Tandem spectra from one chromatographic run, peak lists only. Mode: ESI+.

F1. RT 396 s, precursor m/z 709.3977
709.550 3
709.506 3
709.395 100

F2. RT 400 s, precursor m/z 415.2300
415.229 100
177.112 1
133.085 4
89.059 4

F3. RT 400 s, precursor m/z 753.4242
753.421 100

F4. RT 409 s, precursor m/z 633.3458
633.343 100

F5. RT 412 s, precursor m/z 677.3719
677.369 100
463.249 1

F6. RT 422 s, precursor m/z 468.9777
468.976 100
342.072 1
326.950 1
324.061 1
300.970 1
186.015 2
175.075 5
174.067 12
171.137 1
169.013 5

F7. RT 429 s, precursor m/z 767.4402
767.611 3
767.556 4
767.437 100

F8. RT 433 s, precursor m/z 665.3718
665.369 100

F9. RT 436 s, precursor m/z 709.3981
709.549 3
709.395 100

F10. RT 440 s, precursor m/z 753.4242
753.421 100
551.300 1

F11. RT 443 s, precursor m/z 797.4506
797.447 100
184.072 1

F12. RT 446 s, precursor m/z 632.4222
465.176 5
262.004 5
213.149 12
199.132 100
198.917 5
135.023 5
133.086 5
112.142 5
104.106 9
93.095 5

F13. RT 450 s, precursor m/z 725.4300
725.426 100
709.428 2
694.393 1
618.410 1
313.932 1
252.729 1
155.117 1
134.879 1
85.022 1
73.897 1

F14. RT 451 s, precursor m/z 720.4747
682.858 99
565.092 84
554.410 83
509.409 100
345.943 97
207.090 90
190.946 83
180.843 93
147.167 100
80.023 89

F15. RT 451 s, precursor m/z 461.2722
461.270 100
460.253 11

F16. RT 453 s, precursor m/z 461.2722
461.270 100
460.296 9
460.245 11

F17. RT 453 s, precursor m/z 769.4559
769.453 100
551.300 1
215.126 1
213.111 1
184.073 1
133.085 1

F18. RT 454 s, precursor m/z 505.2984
505.296 100
504.324 13

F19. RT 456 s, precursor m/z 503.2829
503.277 100

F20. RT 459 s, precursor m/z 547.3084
547.304 100

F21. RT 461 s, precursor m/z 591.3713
591.331 100

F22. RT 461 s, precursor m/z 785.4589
785.458 100
764.677 6
734.208 4
726.429 6
725.433 22
707.412 6
686.413 4
609.567 4
424.682 4
259.080 4

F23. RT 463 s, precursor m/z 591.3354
591.351 100

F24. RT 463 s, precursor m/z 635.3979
635.358 100

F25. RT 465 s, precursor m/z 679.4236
679.419 100

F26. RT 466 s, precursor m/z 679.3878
679.385 100
463.249 1

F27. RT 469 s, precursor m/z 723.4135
723.413 100
507.270 1

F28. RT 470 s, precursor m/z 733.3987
733.395 100
545.288 1

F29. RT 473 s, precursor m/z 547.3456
547.344 100
205.098 26
133.085 2
89.059 2

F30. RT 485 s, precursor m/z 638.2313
510.341 16
492.306 8
321.205 4
277.214 4
258.110 2
184.073 100
104.106 42
86.096 5

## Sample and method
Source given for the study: environmental samples
Mass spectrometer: LTQ Orbitrap Elite
Study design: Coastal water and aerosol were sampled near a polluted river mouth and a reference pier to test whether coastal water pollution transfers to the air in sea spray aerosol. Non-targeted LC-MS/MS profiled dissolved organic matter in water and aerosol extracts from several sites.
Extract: PPL solid-phase extraction
Method: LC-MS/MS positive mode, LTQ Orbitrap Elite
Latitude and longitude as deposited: 32.63 N, 117.14 W
Setting: surf zone
Material: seawater or river water
Title: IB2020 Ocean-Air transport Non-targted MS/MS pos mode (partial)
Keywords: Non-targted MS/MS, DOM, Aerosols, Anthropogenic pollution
